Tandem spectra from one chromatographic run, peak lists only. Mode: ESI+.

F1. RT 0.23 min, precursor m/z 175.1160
60.0554 2
70.0645 100
71.0669 5
98.0583 3
112.0846 7
116.0679 14
130.0955 36
131.0978 4
158.0886 4
175.1137 3

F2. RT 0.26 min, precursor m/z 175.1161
60.0557 3
68.0487 3
70.0647 100
71.0500 4
71.0683 6
72.0803 4
84.0415 2
84.0786 2
98.0585 2
112.0860 3
116.0677 17
117.0715 2
130.0956 32
131.0969 4
158.0889 3
175.1176 8

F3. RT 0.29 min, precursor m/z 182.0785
84.0799 5
91.0526 100
92.0554 4
95.0471 38
96.0502 4
103.0537 3
105.0422 4
107.0472 23
109.0619 5
117.0547 2
118.0638 2
119.0462 55
120.0505 7
123.0415 38
124.0473 4
136.0737 66
137.0743 7
147.0424 5
165.0536 2

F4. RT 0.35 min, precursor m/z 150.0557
80.0227 4
107.0343 7
110.0323 41
120.0391 4
128.0418 8
134.0416 7
135.0271 100

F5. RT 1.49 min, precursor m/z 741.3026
121.0264 10
126.0537 6
167.0319 21
179.0315 9
186.0739 8
189.0833 7
197.0414 15
201.1193 7
204.0840 17
214.0701 7
229.1136 11
232.0805 8
256.0792 11
274.0897 100
275.0938 13
292.1005 30
306.1648 19
316.1482 8
399.1859 8
495.1778 6
534.2758 52
535.2782 13

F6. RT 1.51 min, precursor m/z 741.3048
121.0271 8
126.0529 9
167.0322 26
179.0334 6
186.0728 8
189.0842 11
197.0419 13
204.0832 18
214.0675 7
215.0508 6
229.1173 14
256.0787 10
274.0904 100
275.0902 11
292.1014 25
306.1641 14
316.1479 6
399.1865 9
495.1785 8
498.2592 8
534.2772 41
535.2787 13

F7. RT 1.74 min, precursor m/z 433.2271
70.0659 6
110.0685 4
120.0789 37
121.0797 3
140.0666 4
145.0939 4
159.0879 4
171.0727 3
171.1118 4
176.1033 27
181.0950 6
186.0888 4
187.1047 100
187.1430 4
188.1076 7
189.0856 5
203.1016 5
209.0912 4
217.0801 5
221.1224 9
231.0975 7
288.1483 4

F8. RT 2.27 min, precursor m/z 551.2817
120.0785 100
121.0820 10
129.0999 23
130.0847 15
144.0633 6
147.1105 19
167.0306 6
185.0896 6
186.1213 9
204.1321 54
247.1093 10
261.1211 28
274.0909 8
274.1146 6
291.1635 65
292.1649 13
316.1291 7
330.1419 9
420.2230 7
438.2343 24
439.2371 7
551.2820 89

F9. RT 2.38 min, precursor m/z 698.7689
121.0256 8
126.0528 11
167.0317 29
179.0317 11
185.0903 8
186.0726 8
197.0412 23
203.1001 15
204.0846 14
214.0702 8
215.0529 8
232.0773 8
247.1079 18
256.0776 10
274.0902 100
275.0933 16
292.1003 25
316.1302 22
334.1409 14
366.1360 8
449.2044 23
495.1809 7

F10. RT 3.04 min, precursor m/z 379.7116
70.0643 5
110.0690 24
120.0786 100
121.0821 10
129.1003 9
130.0640 11
130.0835 5
132.0781 17
147.1093 7
152.0689 5
159.0887 27
170.0579 22
178.1300 8
187.1055 7
198.0716 5
199.1037 6
217.0938 7
223.1509 7
227.0987 5
233.1099 5
235.1038 8
244.1628 12

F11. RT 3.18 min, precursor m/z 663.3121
145.0584 12
155.0791 14
175.1162 20
185.0901 7
202.0800 16
242.1116 6
245.1105 15
257.1205 6
285.1167 12
303.1263 10
314.6758 6
361.1818 9
368.1534 16
386.1656 15
459.2184 7
499.1986 6
517.2058 8
531.2869 9
611.3135 8
628.3405 100
629.3441 28
630.3475 6

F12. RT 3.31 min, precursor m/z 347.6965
86.0949 56
110.0689 100
120.0781 12
132.0993 22
136.0730 12
155.0771 9
156.0773 6
159.0774 6
166.0951 50
167.0966 13
178.1316 11
193.1046 9
195.0853 19
211.1155 24
221.0998 10
234.0961 18
239.1122 40
250.1271 7
252.1095 14
278.1219 9
296.1347 14
313.1493 6

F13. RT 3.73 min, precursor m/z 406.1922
110.0691 61
120.0784 26
135.0646 7
136.0729 100
137.0764 10
156.0740 8
162.0993 8
166.0588 23
174.0891 17
192.0978 19
193.0963 7
207.1209 21
235.1169 40
237.1209 51
238.1225 10
257.1364 7
283.1398 7
285.1331 10
303.1426 54
304.1465 11
382.1861 8
400.1962 16

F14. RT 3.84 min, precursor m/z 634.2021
86.0945 3
120.0776 6
123.0538 6
201.1224 3
229.1526 4
235.1126 4
255.1125 7
263.1367 3
277.1202 5
301.1193 8
462.2551 6
480.2774 5
518.2228 5
522.2453 4
536.2348 100
537.2416 30
538.2320 6
540.2327 3
554.2480 19
555.2454 6
572.2562 19
573.2582 4

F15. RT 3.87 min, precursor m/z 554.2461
126.0212 1
229.1467 1
337.2471 1
462.2627 2
500.2123 3
518.2247 9
519.2289 2
520.2234 1
536.2347 24
537.2407 7
538.2414 1
554.2457 100

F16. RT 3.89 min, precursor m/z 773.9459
126.0195 18
159.1143 2
161.1294 2
199.1458 1
208.0611 3
319.2403 4
337.2509 19
338.2547 5
355.2608 12
356.2643 3
373.2717 1
450.2663 3
462.2668 49
463.2694 15
464.2661 5
480.2770 100
481.2802 31
482.2787 9
483.2803 2
498.2874 8
499.2888 2
516.2994 2

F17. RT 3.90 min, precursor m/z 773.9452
126.0196 22
159.1139 2
161.1299 2
208.0618 3
300.1241 1
314.1405 1
319.2404 4
337.2508 19
338.2542 5
355.2618 14
356.2657 4
450.2662 2
462.2665 50
463.2694 14
464.2675 4
480.2772 100
481.2802 30
482.2786 9
483.2796 2
498.2880 8
499.2902 3
516.2986 1

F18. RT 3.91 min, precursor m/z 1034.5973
126.0198 6
337.2513 5
338.2541 1
355.2617 5
356.2652 1
450.2660 1
462.2667 28
463.2701 8
464.2686 2
480.2775 100
481.2805 31
482.2790 9
483.2795 2
498.2881 10
499.2908 3
500.2892 1
516.2983 3
517.3027 1
1031.5929 3
1032.5961 2

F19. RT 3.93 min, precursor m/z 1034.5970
126.0196 7
319.2409 1
337.2509 6
338.2541 1
355.2617 6
356.2654 1
450.2660 1
462.2667 28
463.2697 9
464.2672 2
480.2771 100
481.2804 31
482.2788 9
483.2797 2
498.2876 11
499.2915 4
500.2898 1
516.2986 4
517.3017 1
1031.5917 3
1032.5966 2

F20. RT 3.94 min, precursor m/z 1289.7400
126.0194 2
337.2498 2
355.2608 2
462.2662 17
463.2702 5
464.2672 1
480.2767 100
481.2798 28
482.2776 8
483.2800 2
498.2881 17
499.2909 4
500.2898 1
516.2985 9
517.3008 3
1031.5922 17
1032.5946 9
1033.5935 5
1034.5981 2

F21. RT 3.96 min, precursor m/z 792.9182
126.0191 41
208.0601 5
319.2416 12
337.2515 29
338.2559 8
355.2630 27
356.2639 6
462.2665 62
463.2676 27
480.2756 100
481.2815 26
482.2828 6
498.2898 6
500.2141 48
501.2161 17
518.2258 37
519.2285 13
536.2337 38
537.2408 10
538.2352 5
554.2466 6
661.2457 5

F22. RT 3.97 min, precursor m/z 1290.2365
126.0195 3
337.2518 2
355.2616 2
462.2660 18
463.2696 5
464.2676 1
480.2766 100
481.2801 27
482.2787 9
483.2798 2
498.2874 17
499.2904 5
500.2899 1
516.2981 8
517.3005 2
1031.5925 17
1032.5959 9
1033.5955 4
1034.5940 2

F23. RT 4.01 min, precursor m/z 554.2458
120.0783 1
126.0218 1
183.1476 1
211.1432 1
215.1362 1
227.1734 1
229.1543 1
337.2557 1
462.2655 1
480.2743 1
500.2147 4
501.2139 1
518.2251 8
519.2241 2
536.2344 36
537.2368 11
538.2368 3
539.2362 1
540.2327 1
545.2442 1
552.2270 1
554.2452 100

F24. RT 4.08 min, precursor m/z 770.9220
126.0199 6
227.1404 5
253.1566 4
317.2243 7
335.2353 50
336.2388 14
352.1571 4
353.2456 21
354.2492 6
371.2551 6
378.1718 5
460.2506 49
461.2536 14
462.2523 4
478.2614 82
479.2646 26
480.2640 8
496.2721 100
497.2760 31
498.2726 9
514.2825 29
515.2862 8

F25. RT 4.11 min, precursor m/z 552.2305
199.1810 2
213.1558 2
215.1398 1
227.1729 1
229.1546 5
260.1035 1
411.2552 2
500.2166 1
516.1914 2
518.2425 2
534.2231 8
535.2224 2
536.2353 4
537.2418 2
543.2218 1
552.2303 100

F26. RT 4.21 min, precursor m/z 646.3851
86.0951 6
155.0780 5
199.1778 13
215.1369 100
216.1392 12
227.1729 26
228.1765 4
268.1624 6
286.1748 13
301.1129 6
340.2572 4
382.2076 9
400.1827 4
451.2299 5
479.2265 5
497.2365 13
498.2358 4
551.2494 5
554.2421 8
568.2687 13
572.2566 5
639.3408 3

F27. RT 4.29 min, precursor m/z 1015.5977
126.0197 1
319.2416 2
337.2501 14
338.2537 3
462.2661 100
463.2688 30
464.2721 10
465.2780 2
480.2765 50
481.2802 14
482.2793 4
498.2875 25
499.2903 7
500.2926 2
516.2972 8
517.3011 3

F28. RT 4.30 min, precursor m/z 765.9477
126.0191 3
159.1138 1
208.0611 3
213.1626 1
227.1410 3
227.1786 2
319.2404 6
320.2431 2
337.2508 25
338.2543 6
339.2603 2
352.1545 2
462.2664 100
463.2698 29
464.2736 11
465.2692 3
480.2760 29
481.2805 9
482.2813 2
498.2860 10
499.2901 4
516.2980 2

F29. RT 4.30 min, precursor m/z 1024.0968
126.0188 1
319.2410 1
337.2512 13
338.2532 3
462.2661 100
463.2700 25
464.2667 6
465.2654 2
480.2773 57
481.2802 16
482.2788 4
483.2798 1
498.2878 32
499.2902 10
500.2878 3
516.2986 14
517.3008 3
538.2813 1
1015.5961 2

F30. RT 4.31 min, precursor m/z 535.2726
126.0196 15
148.0012 49
208.0617 11
209.1311 6
213.1630 6
227.1406 8
319.2390 10
337.2511 45
338.2532 11
395.2527 12
413.2649 17
462.2656 100
463.2692 29
464.2703 7
480.2767 10
484.2483 25
500.2134 25
501.2173 10
502.2568 17
518.2241 18
519.2281 5
520.2679 12

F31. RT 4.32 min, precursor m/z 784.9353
148.0012 8
319.2383 4
337.2502 26
338.2530 7
395.2539 7
413.2667 11
414.2696 4
462.2669 100
463.2700 33
464.2704 9
480.2774 28
481.2779 8
484.2493 11
498.2870 11
502.2579 15
503.2630 7
516.2976 5
520.2698 30
521.2722 8
538.2805 71
539.2836 24
540.2828 7

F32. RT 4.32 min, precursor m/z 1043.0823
337.2503 12
338.2545 3
462.2660 100
463.2696 31
464.2681 9
480.2773 63
481.2809 19
482.2773 6
498.2883 44
499.2903 12
500.2884 4
502.2605 4
516.2969 18
517.3022 6
520.2681 11
521.2715 3
538.2791 70
539.2833 20
540.2791 7
1031.5925 16
1032.5909 8
1033.5859 5

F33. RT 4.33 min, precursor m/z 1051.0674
337.2528 15
462.2666 100
463.2693 28
464.2708 6
480.2764 56
481.2785 16
482.2827 5
498.2875 37
499.2916 9
500.2157 8
516.2965 14
517.2995 4
520.2683 6
538.2795 39
539.2860 7
554.2469 5
961.4767 3
1015.5096 3
1031.5929 9
1032.5886 6
1033.5175 10
1034.5195 6

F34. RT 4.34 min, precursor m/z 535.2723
126.0196 14
148.0013 63
199.1441 6
208.0606 8
213.1604 8
227.1400 11
319.2397 12
337.2510 49
338.2549 9
395.2567 13
413.2666 21
462.2668 100
463.2694 32
464.2693 10
480.2764 9
484.2484 33
500.2134 26
501.2172 9
502.2574 21
518.2214 19
519.2255 6
520.2697 10

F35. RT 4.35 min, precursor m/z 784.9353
148.0012 7
319.2395 5
337.2509 27
338.2548 5
395.2547 7
413.2673 11
414.2685 4
462.2655 100
463.2706 30
464.2660 7
480.2763 31
481.2828 9
484.2472 9
498.2869 8
502.2578 15
503.2596 4
516.2965 4
520.2695 24
521.2750 6
538.2798 67
539.2852 17
540.2779 6

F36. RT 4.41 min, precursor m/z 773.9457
126.0194 3
208.0626 2
227.1385 2
319.2416 6
337.2520 21
338.2559 7
339.2569 2
352.1585 2
462.2661 100
463.2692 29
464.2650 9
465.2700 2
480.2756 25
481.2792 9
482.2763 3
498.2864 12
499.2889 3
512.2916 1
516.2969 4
517.2959 1
554.2446 3
555.2430 2

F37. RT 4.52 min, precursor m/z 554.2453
120.0789 8
151.0747 5
267.1724 7
363.1484 10
363.2648 8
391.2608 16
457.3298 6
497.3696 12
515.3827 8
516.2773 6
518.1987 6
520.2350 7
521.1627 7
536.2301 25
537.2328 8
538.2418 8
551.4057 17
552.4028 8
554.2469 100

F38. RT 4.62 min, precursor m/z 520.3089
148.0020 11
161.1293 3
289.1712 3
319.2424 4
337.2504 11
338.2491 4
357.2386 4
377.2871 3
394.2752 7
395.2892 3
413.2635 6
456.3083 24
457.3137 7
463.2686 3
469.3048 4
484.2511 5
486.2643 4
500.2947 5
502.2635 4
502.3009 3
518.3080 39
520.3059 100

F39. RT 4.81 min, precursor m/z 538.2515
133.0315 1
149.1323 1
150.0558 2
337.2528 1
486.3036 1
502.2318 6
503.2366 1
511.7364 1
520.2380 15
521.2423 4
522.2391 2
523.2475 1
524.2401 1
529.2421 1
529.7462 1
535.3378 1
536.2321 5
538.2499 100

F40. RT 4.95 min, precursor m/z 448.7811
95.0825 4
131.0836 4
135.1125 6
147.1108 6
159.1134 10
161.1295 4
177.1259 4
213.1617 7
224.1189 4
241.1904 4
337.2478 4
355.2609 27
356.2654 6
373.2704 6
411.2202 8
412.2249 4
429.2298 42
430.2315 9
437.2822 5
446.2817 8
446.7827 8
447.2406 100

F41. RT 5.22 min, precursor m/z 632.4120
213.1610 2
245.1507 4
259.1659 1
273.1836 1
319.2411 1
337.2517 4
355.2616 100
356.2646 26
357.2690 4
373.2726 13
374.2756 3
410.2586 3
428.2673 2
429.2318 4
437.2734 2
447.2410 21
448.2448 6
465.2515 47
466.2538 13
467.2563 3
483.2620 8
484.2648 2

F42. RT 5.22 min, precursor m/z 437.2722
105.0673 6
145.0937 6
147.1116 8
161.1334 5
183.1159 5
185.1321 6
213.1605 7
223.1502 5
245.1511 5
273.1833 8
355.2609 100
356.2649 24
373.2718 5
405.1509 6
407.1655 23
408.1650 7
409.1799 49
410.1817 14
425.1783 7
426.1884 8
427.1956 38
428.1920 13

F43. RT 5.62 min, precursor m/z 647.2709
190.0811 5
205.0926 7
255.1097 5
256.1194 3
285.1199 4
286.1279 4
299.1372 100
300.1394 18
301.1163 10
326.1234 3
327.1325 8
328.1412 3
329.1449 3
331.1290 6
383.1501 4
413.1656 3
441.1670 11
442.1709 5
443.1771 12
515.2210 4
647.2700 48

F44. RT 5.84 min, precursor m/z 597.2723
126.0559 4
138.0553 4
165.0913 4
227.1149 4
297.1223 68
298.1276 13
299.1389 11
311.1369 50
312.1407 14
313.1534 12
437.1945 7
451.2082 4
597.2698 100

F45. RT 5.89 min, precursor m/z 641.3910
149.0920 5
151.0730 100
152.0741 6
165.0823 4
175.0727 20
191.1066 10
205.1172 5
217.0829 11
291.0853 5
292.0883 5
389.3069 8
390.3028 4
429.3384 6
447.3486 5
449.2524 6
467.3022 5
469.3273 4

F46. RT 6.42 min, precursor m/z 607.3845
141.0127 3
151.0732 100
152.0755 10
175.0719 72
176.0774 9
216.0758 18
217.0827 58
218.0838 4
247.0942 36
248.0982 4
257.0806 2
273.0786 5
291.0842 29
292.0865 6
309.0937 4
431.3481 4
432.3569 3
496.3545 41
497.3596 16
498.3587 2

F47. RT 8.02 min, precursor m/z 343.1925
183.0345 4
189.0439 4
343.1925 100

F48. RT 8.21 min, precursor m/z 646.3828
161.0568 28
162.0606 3
175.1096 11
177.0883 5
205.0857 5
217.1199 100
218.1234 18
219.1254 3
255.1323 3
261.1462 64
262.1501 8
269.1528 3
325.2146 100
326.2185 29
327.2255 3
367.2243 6
391.2253 5

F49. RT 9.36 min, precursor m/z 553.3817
298.3495 5
550.6284 68
551.6313 40
553.3810 100

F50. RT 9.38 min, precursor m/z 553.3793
550.6293 75
551.6312 37
553.3826 100

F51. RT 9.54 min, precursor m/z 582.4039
582.4037 100
582.9024 72

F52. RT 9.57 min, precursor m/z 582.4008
582.4044 100
582.8472 3

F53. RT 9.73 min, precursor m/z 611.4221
611.4227 100

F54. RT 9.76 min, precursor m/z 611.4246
80.9454 2
611.4230 100

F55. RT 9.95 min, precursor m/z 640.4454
640.4468 100

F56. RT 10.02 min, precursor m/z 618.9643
289.9409 7
290.9246 4
291.9366 4
331.9523 10
349.9617 3
351.9587 7
352.9436 3
353.9527 5
373.9648 4
393.9692 20
411.9799 4
413.9762 15
415.9714 15
455.9863 21
457.9821 4
475.9917 19
477.9888 41
478.9884 4
540.0056 100
541.0070 8
558.0175 36
559.0197 4

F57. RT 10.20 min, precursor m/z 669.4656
669.4656 100

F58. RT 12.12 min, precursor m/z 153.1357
111.0874 6
122.0904 3
125.1060 13
136.0949 6
153.1361 100

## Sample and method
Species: Mus musculus
Instrument: impact
Preparation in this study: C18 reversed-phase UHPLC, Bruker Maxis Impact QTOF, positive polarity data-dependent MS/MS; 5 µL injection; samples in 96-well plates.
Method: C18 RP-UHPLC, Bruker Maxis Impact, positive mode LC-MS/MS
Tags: GNPS, Metabolomics, mus musculus
